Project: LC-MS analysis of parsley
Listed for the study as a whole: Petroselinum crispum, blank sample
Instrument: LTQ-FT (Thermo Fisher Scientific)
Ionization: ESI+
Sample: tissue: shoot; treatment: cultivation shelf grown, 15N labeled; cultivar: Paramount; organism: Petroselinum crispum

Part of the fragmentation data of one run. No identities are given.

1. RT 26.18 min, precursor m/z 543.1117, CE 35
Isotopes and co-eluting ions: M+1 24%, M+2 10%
m/z	Abundance
310.089	714
311.082	898
337.047	4202
338.073	8032
339.037	10000
413.070	2917
414.119	8291
415.140	6802
526.218	1708
527.279	1296

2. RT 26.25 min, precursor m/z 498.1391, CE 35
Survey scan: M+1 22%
m/z	Abundance
275.960	2524
335.969	3035
378.067	1721
438.023	10000

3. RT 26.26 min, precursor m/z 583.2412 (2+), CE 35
m/z	Abundance
335.308	1895
361.053	1771
375.177	2406
421.192	2463
449.083	1434
450.463	1774
453.242	2031
463.127	1742
547.437	2632
565.127	10000

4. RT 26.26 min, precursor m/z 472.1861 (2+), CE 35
m/z	Abundance
249.987	584
360.984	10000
361.836	411
499.153	712

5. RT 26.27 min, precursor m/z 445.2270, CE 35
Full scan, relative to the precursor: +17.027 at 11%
m/z	Abundance
215.066	6206
216.175	8242
283.031	2712
334.253	4128
354.387	1808
365.285	1748
409.136	2003
426.414	6250
427.290	10000
436.082	2732

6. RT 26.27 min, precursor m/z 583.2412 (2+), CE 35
m/z	Abundance
347.141	2534
361.176	7681
404.508	3838
421.190	2576
453.031	2620
472.098	3040
477.000	2732
483.128	2356
540.278	2207
565.259	10000

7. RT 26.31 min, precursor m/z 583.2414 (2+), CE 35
m/z	Abundance
361.294	4495
407.120	2542
421.009	3953
435.133	2629
449.270	3167
501.364	3054
536.108	3286
539.240	3479
563.475	2418
565.197	10000

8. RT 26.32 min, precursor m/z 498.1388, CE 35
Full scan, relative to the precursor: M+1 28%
m/z	Abundance
276.033	2439
335.946	2991
378.080	1757
438.038	10000

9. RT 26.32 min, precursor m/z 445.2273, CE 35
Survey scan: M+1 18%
m/z	Abundance
197.253	1035
215.028	5186
216.182	4607
283.123	3081
333.975	2476
409.225	3860
415.443	1047
426.147	3286
427.124	10000
429.043	1042

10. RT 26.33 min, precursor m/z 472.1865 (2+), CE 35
m/z	Abundance
250.140	500
330.953	426
360.984	10000
499.191	660

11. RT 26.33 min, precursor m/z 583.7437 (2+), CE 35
m/z	Abundance
361.211	9180
395.225	2832
435.124	3174
467.493	2532
468.485	3235
471.861	8315
518.210	4570
539.202	3628
565.255	10000
566.241	4126

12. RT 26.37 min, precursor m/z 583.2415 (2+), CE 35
m/z	Abundance
361.118	4280
421.231	3367
435.346	2406
449.247	3870
469.412	1763
539.330	2725
547.209	2437
564.581	6587
565.325	10000
570.881	1794

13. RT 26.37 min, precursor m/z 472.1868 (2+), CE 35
m/z	Abundance
249.983	669
360.975	10000
499.251	721

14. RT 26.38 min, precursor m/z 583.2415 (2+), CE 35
m/z	Abundance
334.992	4468
360.561	5215
361.258	5068
384.618	4160
435.242	10000
453.228	5068
469.095	6128
495.546	5728
565.104	9521
574.396	6465

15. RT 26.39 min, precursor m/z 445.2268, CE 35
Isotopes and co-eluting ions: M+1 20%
m/z	Abundance
215.139	7427
216.177	5059
217.097	1930
282.887	3647
333.992	1979
345.260	1678
401.199	1714
409.129	2539
426.387	4248
427.320	10000

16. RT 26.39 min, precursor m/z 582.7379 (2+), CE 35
m/z	Abundance
332.250	4446
360.108	9971
384.249	4092
407.114	7412
451.255	4700
468.780	8350
471.149	3940
564.410	7285
573.295	10000
651.585	8774

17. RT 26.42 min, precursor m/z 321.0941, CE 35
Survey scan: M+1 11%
m/z	Abundance
145.020	1263
215.083	1718
218.970	1927
255.113	1259
261.094	3584
275.066	5591
293.056	1298
294.156	1261
303.129	10000
311.945	2415

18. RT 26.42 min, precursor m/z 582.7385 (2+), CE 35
m/z	Abundance
279.109	2893
339.725	2249
349.228	2141
360.078	2693
420.122	2295
447.674	3191
538.149	2406
564.258	10000
565.271	8638
567.660	3220

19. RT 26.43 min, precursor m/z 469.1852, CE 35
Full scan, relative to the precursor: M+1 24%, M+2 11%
m/z	Abundance
247.054	833
306.956	3247
331.036	409
349.035	1790
367.118	1097
391.123	2517
409.046	10000
451.169	684

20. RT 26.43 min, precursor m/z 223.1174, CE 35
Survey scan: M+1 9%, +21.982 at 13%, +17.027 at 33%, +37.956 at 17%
m/z	Abundance
144.925	1487
151.958	968
162.930	10000
177.071	928
204.984	1984
207.020	2771
208.886	420

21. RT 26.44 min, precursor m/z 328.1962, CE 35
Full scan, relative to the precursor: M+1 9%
m/z	Abundance
103.042	488
120.994	10000
183.004	478
282.902	641
309.246	699
310.182	874

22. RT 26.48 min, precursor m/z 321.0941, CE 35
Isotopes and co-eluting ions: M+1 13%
m/z	Abundance
159.013	2986
214.918	1633
219.013	2644
222.827	1833
255.266	1461
261.075	3247
275.220	6802
285.241	1665
291.135	1814
303.119	10000

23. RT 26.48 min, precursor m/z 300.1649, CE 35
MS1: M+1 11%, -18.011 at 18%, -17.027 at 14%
m/z	Abundance
103.033	403
121.044	10000
282.265	1043
282.875	3921
286.183	952

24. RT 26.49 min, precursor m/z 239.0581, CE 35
m/z	Abundance
101.073	545
132.926	513
220.991	10000

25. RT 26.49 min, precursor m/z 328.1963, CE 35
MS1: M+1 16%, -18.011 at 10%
m/z	Abundance
102.969	953
121.030	10000
310.161	875

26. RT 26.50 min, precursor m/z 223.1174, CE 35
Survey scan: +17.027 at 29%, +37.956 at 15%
m/z	Abundance
126.912	438
144.953	1377
152.058	1100
163.036	10000
177.054	1008
194.980	622
205.050	3245
207.021	3010

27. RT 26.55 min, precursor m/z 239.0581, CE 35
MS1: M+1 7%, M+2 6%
m/z	Abundance
100.945	555
133.016	552
221.001	10000

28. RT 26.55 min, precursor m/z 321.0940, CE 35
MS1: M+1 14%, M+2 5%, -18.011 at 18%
m/z	Abundance
140.975	2053
145.010	2450
159.066	10000
219.057	4351
223.050	3093
231.178	3269
261.243	5103
271.229	2024
275.160	6855
303.226	7642

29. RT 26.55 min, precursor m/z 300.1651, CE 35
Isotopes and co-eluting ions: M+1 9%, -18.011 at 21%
m/z	Abundance
102.984	461
120.955	10000
281.922	527
282.745	4277
286.139	723

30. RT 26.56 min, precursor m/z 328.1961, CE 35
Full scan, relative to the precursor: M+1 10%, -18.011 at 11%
m/z	Abundance
103.044	566
121.047	10000
282.752	483
310.068	1163

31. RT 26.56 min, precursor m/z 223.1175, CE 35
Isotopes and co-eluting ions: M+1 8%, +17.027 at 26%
m/z	Abundance
82.985	1560
144.968	1353
152.033	1927
162.916	10000
177.054	1887
192.948	436
195.026	729
205.091	3350
207.057	4570
209.024	440

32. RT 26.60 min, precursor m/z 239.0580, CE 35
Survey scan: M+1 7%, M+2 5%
m/z	Abundance
101.063	550
133.007	570
221.038	10000

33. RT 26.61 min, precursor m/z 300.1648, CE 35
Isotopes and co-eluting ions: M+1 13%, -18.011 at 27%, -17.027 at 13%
m/z	Abundance
120.975	10000
281.329	762
282.062	577
282.807	5132
286.078	892

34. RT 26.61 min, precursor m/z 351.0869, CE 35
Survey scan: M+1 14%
m/z	Abundance
170.973	1288
188.993	10000

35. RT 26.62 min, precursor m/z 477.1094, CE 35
m/z	Abundance
239.129	2179
247.168	1791
249.168	1423
343.174	1542
345.258	3220
347.124	3823
361.114	1294
441.188	1906
458.203	1693
459.221	10000

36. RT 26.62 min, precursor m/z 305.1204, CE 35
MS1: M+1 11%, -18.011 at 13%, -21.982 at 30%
m/z	Abundance
125.082	1084
143.016	10000
182.976	651
185.007	1542
202.966	606
215.144	424
244.972	426
259.271	947
286.194	600
287.167	4434

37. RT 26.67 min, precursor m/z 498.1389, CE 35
m/z	Abundance
276.054	2534
335.966	3193
378.131	1566
438.034	10000

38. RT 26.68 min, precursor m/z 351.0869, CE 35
m/z	Abundance
170.952	1357
188.957	10000

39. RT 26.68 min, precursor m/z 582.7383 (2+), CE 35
m/z	Abundance
360.207	2175
361.248	3613
420.094	4961
460.080	2013
483.045	3894
485.293	2720
522.617	1974
563.924	2495
565.156	10000
573.848	1781

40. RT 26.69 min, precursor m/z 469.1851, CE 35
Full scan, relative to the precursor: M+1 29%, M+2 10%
m/z	Abundance
247.003	768
288.999	410
306.978	2969
331.115	613
349.096	2234
367.086	993
391.103	2744
409.047	10000
451.151	662

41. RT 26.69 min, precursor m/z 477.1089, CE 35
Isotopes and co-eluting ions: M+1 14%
m/z	Abundance
239.086	5127
249.138	9634
301.120	2313
345.307	5024
347.165	4741
377.138	3777
392.915	3577
441.144	2391
458.708	9434
459.359	10000

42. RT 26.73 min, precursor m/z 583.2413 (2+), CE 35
m/z	Abundance
240.959	2128
279.352	1752
361.205	6304
435.141	1904
468.988	3787
485.098	2195
539.505	1818
564.337	3074
565.339	10000
574.178	3608

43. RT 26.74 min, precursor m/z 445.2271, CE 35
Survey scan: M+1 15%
m/z	Abundance
197.049	1733
215.085	5957
216.073	10000
217.209	1954
334.162	3171
356.792	1849
400.211	1381
401.205	3206
426.051	2086
427.238	6230

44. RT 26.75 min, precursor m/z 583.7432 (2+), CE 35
m/z	Abundance
360.985	10000
451.337	1759
469.004	3057
471.916	3630
485.194	2289
499.536	1300
547.370	1952
554.499	1409
565.153	4944
566.281	1980

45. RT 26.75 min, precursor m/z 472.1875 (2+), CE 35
m/z	Abundance
249.937	663
361.015	10000
498.995	753

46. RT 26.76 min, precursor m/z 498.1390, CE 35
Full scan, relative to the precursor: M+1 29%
m/z	Abundance
276.006	2532
336.010	2764
360.121	461
378.054	1555
438.072	10000

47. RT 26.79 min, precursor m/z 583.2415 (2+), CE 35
m/z	Abundance
315.201	2739
354.876	2351
359.023	2303
361.254	7354
448.619	2925
449.402	2241
469.039	9824
477.019	2974
561.938	2349
565.228	10000

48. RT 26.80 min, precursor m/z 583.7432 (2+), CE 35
m/z	Abundance
354.945	3174
360.982	10000
391.224	2043
421.100	2479
468.994	7324
471.774	8486
477.263	2142
540.405	2537
560.204	1969
565.321	8193

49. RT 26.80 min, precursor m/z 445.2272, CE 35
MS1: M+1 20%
m/z	Abundance
196.990	5273
215.109	9492
216.110	10000
217.146	2014
283.169	2888
345.234	1953
357.096	4260
401.312	4707
426.311	6216
427.275	7749

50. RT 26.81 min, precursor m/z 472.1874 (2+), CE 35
m/z	Abundance
249.956	676
330.955	458
361.021	10000
499.155	853

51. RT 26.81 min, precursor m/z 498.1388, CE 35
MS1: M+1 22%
m/z	Abundance
276.096	2610
335.995	3320
378.070	1584
438.041	10000

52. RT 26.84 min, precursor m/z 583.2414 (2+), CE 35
m/z	Abundance
361.093	4751
407.139	3457
421.462	3706
435.270	5317
469.142	7095
477.245	4607
507.286	3550
539.169	3833
546.642	4282
565.356	10000

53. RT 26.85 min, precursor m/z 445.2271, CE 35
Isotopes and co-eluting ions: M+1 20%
m/z	Abundance
197.178	6587
215.090	8711
216.184	6289
217.079	2083
283.158	2502
333.777	6172
357.263	2434
401.265	2311
426.408	4771
427.268	10000

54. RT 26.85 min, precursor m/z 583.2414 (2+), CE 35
m/z	Abundance
361.104	8496
421.426	4216
453.128	3696
468.755	8755
471.860	3457
477.298	3926
493.588	6577
503.152	4441
565.243	10000
566.002	4788

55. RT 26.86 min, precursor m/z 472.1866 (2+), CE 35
m/z	Abundance
250.001	630
360.990	10000
499.179	778

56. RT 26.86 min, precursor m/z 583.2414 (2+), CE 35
m/z	Abundance
361.314	10000
421.102	2150
422.123	2844
449.297	2166
468.976	2634
472.378	9111
477.213	3303
539.248	2252
565.276	2725
566.242	3188

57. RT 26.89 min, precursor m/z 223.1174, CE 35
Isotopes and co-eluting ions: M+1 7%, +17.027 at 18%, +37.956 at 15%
m/z	Abundance
144.899	1266
151.953	690
162.932	10000
177.093	524
204.960	1619
207.054	1315

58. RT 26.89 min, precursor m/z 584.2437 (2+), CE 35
m/z	Abundance
361.695	10000
453.171	4910
472.260	5552
477.290	4812
524.438	8149
539.402	4929
565.439	7505
566.368	6445
734.096	5635
1009.378	5757

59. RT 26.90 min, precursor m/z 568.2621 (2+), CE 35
m/z	Abundance
248.092	4199
345.513	4358
352.936	6235
405.627	3774
437.996	6689
469.941	2808
491.451	4497
507.914	3735
549.487	4697
550.233	10000

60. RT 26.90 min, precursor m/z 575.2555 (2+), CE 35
m/z	Abundance
399.215	10000
410.950	754
531.514	665
554.223	818
557.327	2932
653.373	1409
657.874	1744
658.619	1582
716.560	837
739.317	674
